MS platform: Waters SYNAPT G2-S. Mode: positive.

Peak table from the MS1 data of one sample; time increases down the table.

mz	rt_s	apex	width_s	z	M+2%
288.238	1077	2.7e2	1	-	-
124.085	1077	2.5e2	2	-	-
173.131	1078	2.4e2	3	-	-
99.512	1078	2.4e2	5	-	-
264.061	1078	2.1e2	2	-	-
305.247	1078	2.6e2	2	-	-
171.147	1079	3.2e2	3	-	-
288.238	1079	2.4e2	1	-	-
327.074	1079	2.3e2	4	-	-
118.065	1079	2.2e2	3	-	-
125.985	1079	3.2e2	2	-	-
173.130	1079	2.2e2	1	-	-
229.195	1079	2.4e2	2	-	-
531.393	1080	3.1e2	2	-	-
502.367	1080	2.7e2	2	-	-
161.130	1080	2.4e2	2	-	-
333.329	1080	2.7e2	3	-	-
270.227	1080	2.6e2	2	-	-
96.960	1081	4.2e2	1	-	-
159.115	1081	3.5e2	1	-	-
582.313	1081	3.2e2	1	-	-
598.330	1081	2.8e2	5	1	-
531.399	1081	3.0e2	2	-	-
173.130	1081	2.4e2	2	-	-
499.347	1081	2.2e2	4	-	-
333.331	1081	3.3e2	2	-	-
595.308	1081	2.9e2	1	-	-
288.234	1081	2.4e2	2	-	-
133.063	1082	2.2e2	3	-	-
617.276	1082	3.3e2	2	-	-
135.925	1082	3.1e2	2	-	-
288.236	1083	2.2e2	2	-	-
590.413	1083	2.2e2	5	-	-
136.060	1083	2.3e2	4	-	-
607.345	1084	2.9e2	2	1	-
229.190	1084	2.8e2	5	-	-
399.364	1084	2.2e2	3	-	-
671.205	1084	2.2e2	1	-	-
118.064	1084	2.7e2	3	-	-
264.061	1086	4.2e2	2	-	-
187.146	1086	2.4e2	3	-	-
619.309	1086	2.2e2	3	-	-
173.131	1087	3.5e2	6	-	-
673.207	1087	2.1e2	2	-	-
531.397	1087	4.6e2	4	-	-
331.220	1087	3.4e2	3	-	-
159.115	1087	3.3e2	11	-	-
333.332	1087	3.2e2	4	-	-
623.277	1087	2.7e2	3	-	-
279.088	1087	3.2e2	2	-	-
145.100	1087	2.7e2	1	-	-
187.146	1088	2.8e2	4	-	-
312.362	1088	3.1e2	1	-	-
141.983	1088	2.7e2	2	-	-
603.308	1088	2.7e2	1	-	-
115.956	1088	2.3e2	1	-	-
264.061	1088	4.3e2	1	-	-
229.193	1088	3.1e2	5	-	-
133.100	1088	2.2e2	2	-	-
170.095	1089	2.5e2	5	-	-
582.317	1089	3.4e2	5	-	-
663.261	1089	3.1e2	2	-	-
163.146	1089	2.6e2	2	-	-
199.145	1089	2.5e2	3	-	-
227.125	1089	2.4e2	4	-	-
243.114	1090	2.6e2	3	-	-
118.063	1090	2.2e2	1	-	-
213.162	1090	4.0e2	1	-	-
141.985	1090	2.2e2	1	-	-
288.237	1090	4.3e2	10	-	-
133.929	1090	3.1e2	5	-	-
270.226	1090	3.8e2	2	-	-
192.040	1091	4.5e2	3	-	-
342.092	1091	3.0e2	4	-	-
163.145	1091	3.6e2	1	-	-
100.956	1091	3.5e2	4	-	-
531.401	1091	4.7e2	2	-	-
458.341	1091	2.4e2	1	-	-
328.230	1091	4.2e2	4	-	-
618.265	1091	3.3e2	2	-	-
603.296	1091	2.6e2	2	-	-
163.147	1091	2.5e2	5	-	-
141.982	1091	2.3e2	2	-	-
430.380	1091	2.2e2	3	-	-
124.086	1092	2.7e2	1	-	-
264.063	1093	4.2e2	1	-	-
161.131	1093	3.5e2	5	-	-
229.193	1093	3.7e2	4	-	-
625.358	1093	2.4e2	1	-	-
326.373	1093	2.7e2	5	-	-
360.363	1093	2.1e2	2	-	-
213.162	1094	2.3e2	3	-	-
328.226	1094	4.0e2	2	-	-
582.325	1094	2.8e2	3	-	-
398.999	1094	2.3e2	2	-	-
645.321	1094	2.6e2	2	-	-
342.095	1094	2.5e2	2	-	-
97.968	1094	2.8e2	7	-	-
618.270	1095	3.5e2	2	-	-
95.085	1095	2.6e2	3	-	-
